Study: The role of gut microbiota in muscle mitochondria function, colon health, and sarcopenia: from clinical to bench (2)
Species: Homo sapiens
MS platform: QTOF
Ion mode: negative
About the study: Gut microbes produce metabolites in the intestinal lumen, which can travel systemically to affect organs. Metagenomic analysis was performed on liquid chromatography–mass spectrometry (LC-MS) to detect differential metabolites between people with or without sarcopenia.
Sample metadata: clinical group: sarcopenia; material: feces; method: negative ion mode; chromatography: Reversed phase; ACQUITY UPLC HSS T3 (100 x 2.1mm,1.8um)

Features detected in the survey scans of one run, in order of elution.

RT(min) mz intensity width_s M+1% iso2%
0.19 103.977 3.4e2 9 - -
0.25 155.977 2.7e2 3 - -
0.31 197.962 3.2e2 3 - -
0.36 605.885 2.9e2 7 - -
0.46 197.962 3.6e2 19 - -
0.57 605.884 3.1e2 2 - -
0.68 130.944 8.5e2 2 - -
0.68 230.076 7.7e2 3 - -
0.68 207.967 7.1e2 2 - -
0.68 318.052 5.3e2 2 - -
0.68 981.016 4.1e2 25 - -
0.69 287.110 9.6e2 6 - -
0.69 367.030 8.0e2 7 - -
0.69 529.035 7.1e2 6 - -
0.70 469.028 1.1e3 2 - -
0.70 194.989 6.9e2 4 - -
0.70 627.012 5.7e2 3 - -
0.70 649.008 5.0e2 2 - -
0.70 724.989 4.6e2 2 - -
0.70 481.955 3.5e2 2 - -
0.71 567.005 1.2e3 3 - -
0.71 598.952 1.1e3 2 - -
0.71 560.984 1.1e3 3 - -
0.71 545.011 1.1e3 7 - -
0.71 664.981 8.2e2 2 - -
0.71 642.988 7.6e2 3 - -
0.71 494.956 7.1e2 2 - -
0.71 680.955 6.5e2 2 - -
0.71 309.104 5.1e2 2 - -
0.71 250.093 5.1e2 9 - -
0.71 158.990 5.0e2 2 - -
0.71 576.959 4.5e2 2 - -
0.71 658.960 4.1e2 2 - -
0.71 134.961 3.5e2 3 - -
0.71 282.950 1.2e3 3 - -
0.71 314.895 1.1e3 2 - -
0.71 480.979 8.2e2 3 - -
0.71 159.965 7.3e2 2 - -
0.71 380.925 7.0e2 2 - -
0.71 479.983 6.5e2 2 - -
0.71 478.902 5.7e2 2 - -
0.72 260.954 9.7e2 2 - -
0.72 302.136 5.2e2 2 - -
0.73 154.014 8.1e2 2 - -
0.73 158.038 4.1e2 4 - -
0.73 284.124 3.9e2 3 - -
0.74 104.036 9.2e2 7 - -
0.74 214.021 6.0e2 3 - -
0.74 507.042 5.8e2 2 - -
0.75 225.986 7.3e2 2 - -
0.75 134.944 2.6e2 2 - -
0.76 245.043 1.1e3 2 - -
0.76 301.026 1.0e3 2 - -
0.76 312.055 9.6e2 2 - -
0.76 241.960 9.2e2 2 - -
0.76 124.007 8.5e2 3 - -
0.76 185.022 8.0e2 2 - -
0.76 178.022 7.9e2 2 - -
0.76 132.991 6.1e2 2 - -
0.76 121.944 5.7e2 2 - -
0.76 195.050 4.5e2 2 - -
0.76 132.947 1.1e3 3 - -
0.76 359.014 1.1e3 2 - -
0.76 523.016 9.4e2 3 - -
0.76 258.984 8.6e2 2 - -
0.76 139.007 7.9e2 2 - -
0.76 441.015 7.1e2 2 - -
0.76 356.962 6.4e2 2 - -
0.76 181.072 6.0e2 5 - -
0.76 538.992 5.6e2 5 - -
0.76 438.964 5.0e2 4 - -
0.76 260.981 4.7e2 2 - -
0.76 340.986 4.4e2 2 - -
0.76 232.048 4.2e2 2 - -
0.77 170.043 1.0e3 3 - -
0.77 454.937 7.5e2 3 - -
0.77 348.007 6.0e2 2 - -
0.77 173.014 4.7e2 3 - -
0.78 256.092 1.0e3 6 - -
0.78 576.959 1.0e3 2 - -
0.78 250.030 9.1e2 3 - -
0.78 642.988 7.4e2 2 - -
0.78 398.977 6.0e2 2 - -
0.78 281.978 5.8e2 3 - -
0.78 445.983 5.1e2 2 - -
0.78 567.005 4.4e2 2 - -
0.78 241.080 4.3e2 3 - -
0.79 485.001 1.1e3 2 - -
0.79 614.927 1.1e3 2 - -
0.79 352.944 8.7e2 2 - -
0.79 234.098 7.2e2 5 - -
0.79 420.972 6.8e2 2 - -
0.79 218.040 5.2e2 2 - -
0.79 254.967 4.6e2 2 - -
0.80 300.047 5.6e2 2 - -
0.80 214.070 4.8e2 2 - -
0.81 198.075 7.3e2 3 - -
0.81 149.101 5.0e2 3 - -
0.81 244.166 4.6e2 2 - -
0.81 83.014 8.0e2 4 - -
0.81 142.051 7.5e2 5 - -
0.81 280.103 5.8e2 3 - -
0.81 156.067 4.9e2 4 - -
0.82 179.056 1.2e3 7 - -
0.82 341.109 9.4e2 6 - -
0.82 149.046 9.2e2 3 - -
0.82 145.062 7.2e2 6 - -
0.82 253.092 7.1e2 2 - -
0.82 215.104 6.9e2 2 - -
0.82 84.046 4.6e2 3 - -
0.82 209.066 4.5e2 6 - -
0.82 154.061 4.5e2 5 - -
0.82 317.145 4.1e2 3 - -
0.83 158.046 9.7e2 3 - -
0.83 103.040 9.4e2 2 - -
0.83 217.119 8.9e2 2 - -
0.83 200.055 8.7e2 7 - -
0.83 274.100 5.5e2 2 - -
0.83 105.019 5.4e2 3 - -
0.83 305.135 4.4e2 2 - -
0.83 288.117 4.0e2 2 - -
0.83 318.129 3.7e2 2 - -
0.84 191.055 1.2e3 3 - -
0.84 73.030 1.1e3 3 - -
0.84 245.113 1.1e3 2 - -
0.84 187.072 1.0e3 4 - -
0.84 201.124 1.0e3 3 - -
0.84 177.040 1.0e3 3 - -
0.84 383.119 9.9e2 3 - -
0.84 244.092 8.4e2 2 - -
0.84 221.067 8.2e2 3 - -
0.84 176.056 8.1e2 2 - -
0.84 301.077 7.7e2 2 - -
0.84 251.077 7.7e2 3 - -
0.84 377.084 7.3e2 3 - -
0.84 308.098 7.0e2 2 - -
0.84 203.103 6.8e2 3 - -
0.84 230.066 6.7e2 3 - -
0.84 99.009 6.7e2 4 - -
0.84 214.081 6.5e2 2 - -
0.84 233.066 6.0e2 3 - -
0.84 260.077 5.3e2 2 - -
0.84 215.033 5.1e2 3 - -
0.84 127.040 4.8e2 2 - -
0.84 459.137 4.8e2 2 - -
0.84 231.098 4.7e2 2 - -
0.84 262.092 4.7e2 3 - -
0.84 112.041 4.3e2 3 - -
0.84 321.082 4.3e2 2 - -
0.84 237.061 4.1e2 2 - -
0.84 439.072 4.1e2 2 - -
0.84 185.054 3.9e2 3 - -
0.84 108.046 3.9e2 2 - -
0.84 94.031 3.7e2 3 - -
0.84 216.088 3.7e2 2 - -
0.84 97.030 3.4e2 2 - -
0.84 526.178 3.0e2 2 - -
0.84 218.067 2.7e2 2 - -
0.85 193.072 1.2e3 3 - -
0.85 437.126 1.1e3 2 - -
0.85 189.041 1.0e3 3 - -
0.85 459.170 9.9e2 2 - -
0.85 305.087 8.4e2 3 - -
0.85 185.022 8.1e2 3 - -
0.85 129.020 7.9e2 4 - -
0.85 131.035 7.6e2 3 - -
0.85 339.094 7.3e2 2 - -
0.85 155.003 7.0e2 3 - -
0.85 245.043 7.0e2 2 - -
0.85 205.035 6.8e2 3 - -
0.85 272.077 6.7e2 3 - -
0.85 117.020 6.6e2 2 - -
0.85 273.073 6.5e2 2 - -
0.85 134.047 6.0e2 2 - -
0.85 204.086 5.8e2 2 - -
0.85 521.126 5.3e2 2 - -
0.85 219.051 5.2e2 2 - -
0.85 415.170 5.1e2 2 - -
0.85 115.040 4.3e2 4 - -
0.85 263.075 3.9e2 3 - -
0.85 399.149 3.9e2 2 - -
0.85 138.056 3.4e2 3 - -
0.85 317.062 3.3e2 2 - -
0.86 386.093 1.1e3 2 - -
0.86 160.062 1.1e3 4 - -
0.86 173.056 8.8e2 3 - -
0.86 245.076 8.6e2 3 - -
0.86 462.145 8.1e2 2 - -
0.86 139.007 7.2e2 2 - -
0.86 190.071 7.0e2 2 - -
0.86 215.056 6.8e2 3 - -
0.86 148.043 6.8e2 3 - -
0.86 287.078 6.6e2 4 - -
0.86 437.091 5.1e2 2 - -
0.86 955.968 4.4e2 11 - -
0.86 283.078 3.8e2 3 - -
0.86 281.088 3.3e2 3 - -
0.86 322.114 3.3e2 3 - -
0.86 144.066 1.1e3 2 - -
0.86 94.981 3.1e2 2 - -
